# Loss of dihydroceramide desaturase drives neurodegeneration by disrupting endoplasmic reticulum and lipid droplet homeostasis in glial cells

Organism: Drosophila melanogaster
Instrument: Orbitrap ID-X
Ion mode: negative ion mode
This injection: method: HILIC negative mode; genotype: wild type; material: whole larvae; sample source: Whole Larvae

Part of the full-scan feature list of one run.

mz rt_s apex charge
819.561 69 4.3e4 -
762.494 69 1.9e4 -
279.135 69 1.3e4 -
107.050 69 1.2e4 -
94.038 69 1.2e4 -
476.279 70 1.7e5 -
91.022 70 1.4e5 -
85.030 70 9.5e4 -
88.040 70 9.4e4 -
191.129 70 5.2e4 -
98.025 70 4.7e4 -
147.085 70 2.7e4 -
90.010 70 2.4e4 -
480.310 70 2.1e4 -
82.030 70 2.0e4 -
130.931 70 1.4e4 -
245.093 70 1.2e4 -
92.027 70 1.3e5 1
201.125 70 1.1e5 1
112.052 70 8.1e4 -
99.020 70 8.0e4 1
186.114 70 4.3e4 -
256.037 70 2.2e4 -
110.025 70 2.0e4 -
194.049 70 1.7e4 -
108.022 70 1.6e4 -
93.035 71 1.9e5 -
76.970 71 1.4e5 -
145.087 71 3.0e4 -
73.012 71 1.2e4 -
116.025 71 2.6e4 -
96.009 71 1.6e4 -
164.978 71 1.4e4 -
474.263 71 1.2e4 -
135.945 72 1.1e5 -
477.282 72 4.8e4 -
137.036 72 3.6e4 -
74.025 72 3.6e4 -
107.025 72 2.8e4 -
225.008 72 2.1e4 -
150.056 72 2.1e4 -
712.494 72 1.8e4 -
164.072 72 1.6e4 -
102.018 72 1.3e4 -
94.013 72 1.3e4 -
120.057 72 1.2e4 -
98.025 72 5.9e4 -
714.510 72 3.1e4 -
192.034 72 2.3e4 -
106.041 72 2.1e4 -
103.040 73 2.0e5 1
167.035 73 7.4e4 -
222.044 73 4.8e4 -
162.023 73 3.3e4 -
175.098 73 1.4e4 -
190.051 73 1.3e5 -
76.970 73 1.2e5 -
115.040 73 1.0e5 -
133.051 73 9.2e4 -
178.087 73 9.1e4 -
580.326 73 6.3e4 -
134.047 73 3.7e4 -
148.040 73 3.3e4 -
319.133 73 3.2e4 -
251.104 73 3.0e4 -
92.025 73 2.4e4 -
169.075 73 2.2e4 -
176.039 73 1.9e4 -
137.024 73 1.7e4 -
201.071 73 1.3e4 -
554.310 73 1.4e5 1
117.056 73 1.4e5 -
187.109 73 1.3e5 -
217.119 73 1.3e5 -
556.326 73 1.0e5 1
582.341 73 8.7e4 1
254.698 73 7.7e4 3
244.130 73 7.2e4 -
243.081 73 7.1e4 -
213.125 73 6.9e4 -
355.096 73 6.6e4 -
173.489 73 5.7e4 -
131.071 73 5.4e4 -
252.088 73 5.3e4 -
528.295 73 4.7e4 -
145.051 73 4.4e4 -
400.220 73 4.3e4 -
258.146 73 4.2e4 -
192.067 73 2.9e4 -
222.077 73 2.7e4 -
422.232 73 2.6e4 -
201.113 73 2.4e4 -
487.649 73 2.4e4 -
747.675 73 2.4e4 3
339.157 73 2.3e4 -
201.088 73 2.0e4 -
345.178 73 1.9e4 -
313.100 73 1.8e4 -
96.970 73 1.7e4 -
278.115 73 1.4e4 -
358.197 73 1.2e4 -
75.009 74 1.8e5 -
437.214 74 1.6e5 -
316.120 74 1.1e5 1
393.059 74 1.0e5 1
160.061 74 9.5e4 -
130.051 74 9.0e4 -
357.088 74 8.1e4 -
146.082 74 6.4e4 -
221.093 74 5.2e4 -
840.338 74 5.1e4 3
157.052 74 4.6e4 -
267.147 74 3.3e4 -
388.172 74 3.2e4 -
78.959 74 2.8e4 -
71.014 74 2.7e4 -
199.098 74 2.3e4 -
407.220 74 2.1e4 -
293.115 74 2.1e4 -
101.024 74 2.0e4 -
219.101 74 1.7e4 -
409.236 74 1.6e4 -
127.051 74 1.4e4 -
173.093 74 1.3e4 -
340.117 74 1.2e4 -
208.098 74 1.2e4 -
500.659 74 1.2e4 -
686.142 74 1.2e4 -
231.007 74 5.2e4 -
173.488 74 4.9e4 -
455.319 74 4.6e4 1
284.114 74 2.9e4 -
135.027 74 2.7e4 -
315.124 74 2.3e4 -
115.021 74 2.1e4 -
179.035 74 1.9e4 -
155.046 74 1.8e4 -
427.287 74 1.6e4 -
181.051 75 2.0e4 -
221.012 75 1.0e5 1
115.021 76 2.8e4 -
194.077 76 1.5e4 -
292.100 76 5.6e4 1
819.560 76 2.1e4 -
686.479 76 1.6e4 -
291.104 76 1.4e4 -
110.976 77 5.2e4 -
171.066 77 2.9e4 -
114.020 77 2.1e4 -
127.076 77 1.5e4 -
844.574 77 1.5e4 -
194.088 77 1.2e4 -
97.041 77 4.4e4 -
146.046 77 1.7e4 -
108.996 78 3.4e4 -
185.022 78 3.1e4 -
147.030 78 2.5e4 -
764.510 78 2.4e4 -
155.010 78 2.0e4 -
129.019 78 1.9e4 -
173.082 78 1.9e4 -
141.031 78 1.5e4 -
115.004 78 1.2e4 -
116.035 78 2.2e4 -
97.041 79 5.4e4 -
790.526 79 6.0e4 -
98.025 79 2.8e4 -
116.928 79 2.6e4 -
819.562 79 2.4e4 -
230.059 79 1.9e4 -
793.543 79 1.6e4 -
817.546 79 1.5e4 -
166.054 80 8.7e4 -
99.020 80 6.2e4 -
764.509 82 2.7e4 1
227.202 83 1.4e5 -
88.041 83 7.3e4 -
121.029 83 6.5e4 -
97.041 83 3.5e4 -
816.542 83 2.9e4 -
95.980 83 4.3e4 -
816.543 85 2.9e4 -
793.545 85 1.6e4 -
131.035 85 2.2e4 -
135.945 86 4.7e4 -
792.542 86 2.4e4 -
791.530 87 2.2e4 -
227.202 87 1.4e5 -
115.076 87 2.8e4 -
764.510 87 2.5e4 -
121.029 88 6.0e4 -
143.108 88 5.2e4 -
95.980 90 5.0e4 -
130.087 90 3.2e4 -
141.021 90 2.0e4 -
108.996 90 1.5e5 -
166.054 90 8.7e4 -
143.108 90 6.6e4 1
112.052 90 5.3e4 -
96.977 90 3.5e4 -
82.030 90 1.3e4 -
88.040 91 7.1e4 -
157.123 91 5.9e4 1
115.076 91 3.4e4 1
90.010 91 2.5e4 1
129.092 91 2.4e4 1
764.510 91 1.5e4 1
91.022 91 1.1e5 -
95.980 91 4.5e4 -
89.023 91 2.3e4 -
76.970 92 1.0e5 -
107.025 92 2.3e4 -
99.926 92 1.8e4 -
144.045 93 6.7e4 -
257.078 93 1.8e4 -
89.023 93 1.4e4 -
195.086 93 2.0e5 -
128.035 94 1.4e5 -
119.025 94 3.6e4 1
126.905 94 1.9e4 -
130.041 94 1.5e4 -
116.934 94 1.3e4 -
110.940 94 5.6e4 -
112.986 94 4.0e4 -
99.926 94 3.8e4 -
144.045 95 8.3e4 1
110.976 95 2.5e4 -
764.511 95 1.2e4 -
166.054 95 1.5e5 1
165.019 95 5.8e4 1
188.035 95 5.6e4 1
172.958 95 2.7e4 -
92.025 95 2.7e4 -
108.996 96 8.1e4 -
325.184 96 1.8e4 -
111.937 96 1.7e4 -
816.543 96 1.2e4 1
258.921 97 1.9e4 -
116.934 97 1.6e4 -
108.996 97 7.4e4 -
88.041 97 6.2e4 -
99.926 97 5.4e4 -
130.041 97 2.2e4 -
123.902 97 1.2e4 -
122.025 98 8.8e4 -
141.021 98 2.9e4 -
196.086 98 1.7e4 -
136.943 98 9.9e4 -
171.066 98 5.1e4 -
153.023 98 4.2e4 -
222.044 98 1.8e4 -
136.052 98 1.4e4 -
97.041 99 4.0e4 -
186.046 99 1.8e4 -
479.298 99 1.3e4 -
166.054 99 1.6e5 -
157.052 99 5.1e4 -
194.906 99 2.0e4 -
91.022 100 6.8e4 -
144.012 100 3.2e4 1
100.023 100 3.1e4 -
154.947 100 2.8e4 -
127.076 100 2.1e4 -
135.971 100 2.0e4 -
339.200 100 1.2e4 -
137.941 101 1.5e5 -
201.125 101 6.8e4 1
277.123 101 6.5e4 1
110.940 101 5.9e4 -
112.986 101 5.6e4 -
92.025 101 3.4e4 -
325.184 101 2.4e4 1
159.031 101 2.1e4 -
311.169 101 1.9e4 -
216.064 101 1.7e4 -
187.042 101 9.6e4 -
141.021 101 3.4e4 1
96.009 101 1.9e4 -
96.977 102 2.5e4 -
237.125 102 2.5e4 -
120.057 102 1.3e4 -
106.041 103 2.5e4 -
139.938 103 2.0e4 -
147.030 103 2.0e4 -
91.022 103 7.1e4 -
117.929 103 6.9e4 -
90.010 103 4.3e4 -
190.051 103 2.5e4 -
91.030 104 8.1e4 -
99.926 104 6.4e4 -
119.025 104 4.5e4 -
109.942 104 4.0e4 -
98.025 104 3.7e4 -
116.025 104 3.3e4 -
121.041 104 2.9e4 -
85.004 104 1.7e4 -
476.279 104 6.7e4 1
123.045 104 5.5e4 -
107.025 104 3.9e4 -
94.982 104 2.4e4 -
118.927 104 1.8e4 -
186.114 105 6.9e4 -
114.936 105 6.0e4 -
173.488 105 5.5e4 -
202.079 105 5.4e4 -
111.020 105 3.7e4 -
114.934 105 3.5e4 -
96.960 105 2.4e4 -
87.045 105 2.3e4 -
123.902 105 2.2e4 -
110.025 105 2.2e4 -
143.035 105 2.1e4 -
150.056 105 2.0e4 -
122.037 105 1.8e4 -
139.051 105 1.6e4 -
210.052 105 1.6e4 -
164.072 105 1.5e4 -
201.088 105 1.5e4 -
137.036 105 1.4e4 -
112.004 105 1.3e4 -
230.059 105 1.3e5 1
647.371 105 8.4e4 -
195.080 105 8.1e4 -
453.281 105 8.1e4 1
173.489 105 7.6e4 -
422.230 105 7.4e4 -
189.004 105 6.1e4 -
645.355 105 5.1e4 -
673.387 105 4.5e4 1
251.104 105 4.2e4 -
96.970 105 3.7e4 -
619.339 105 3.4e4 -
153.031 105 3.3e4 -
145.051 105 3.2e4 -
135.045 105 3.0e4 -
219.081 105 2.6e4 -
257.078 105 2.6e4 -
285.126 105 2.6e4 -
288.157 105 2.1e4 -
85.030 105 2.1e4 -
87.010 105 1.8e4 -
225.088 105 1.5e4 -
321.147 105 1.5e4 -
580.328 105 1.4e4 -
424.248 105 1.8e5 1
355.097 105 1.6e5 1
160.062 105 1.4e5 -
213.125 105 1.4e5 1
117.019 105 1.3e5 -
129.019 105 1.3e5 -
166.018 105 1.3e5 -
71.014 105 1.2e5 -
130.051 105 7.7e4 -
161.009 105 6.9e4 -
556.326 105 4.3e4 -
582.343 105 3.5e4 -
107.050 105 3.4e4 -
226.054 105 3.2e4 -
176.072 105 3.2e4 -
99.009 105 3.0e4 -
144.030 105 2.4e4 -
111.009 105 2.4e4 -
854.711 105 2.3e4 -
221.030 105 2.2e4 -
359.194 105 2.0e4 -
292.130 105 1.5e4 -
134.061 105 1.4e4 -
284.114 106 1.5e5 1
138.031 106 6.1e4 -
292.100 106 4.9e4 -
554.311 106 3.9e4 1
172.063 106 2.1e4 -
513.083 106 2.0e4 -
125.036 106 1.5e4 -
153.056 106 9.1e4 -
221.093 106 9.1e4 -
400.221 106 6.6e4 -
167.035 106 5.0e4 -
258.146 106 4.8e4 -
403.124 106 4.4e4 -
263.041 106 3.4e4 -
528.295 106 2.5e4 -
208.062 106 1.7e4 -
135.028 106 1.4e4 -
291.104 106 1.3e4 -
244.130 107 6.0e4 -
267.147 107 4.4e4 -
113.036 107 3.7e4 -
131.071 107 2.0e4 -
278.115 107 1.5e4 -
437.215 108 9.5e4 1
134.047 108 3.8e4 -
146.082 108 3.5e4 -
222.077 108 2.3e4 -
221.012 108 1.2e5 1
316.121 108 6.6e4 1
219.100 108 1.5e4 -
315.124 108 1.3e4 -
281.099 108 1.3e4 -
240.085 108 1.2e4 -
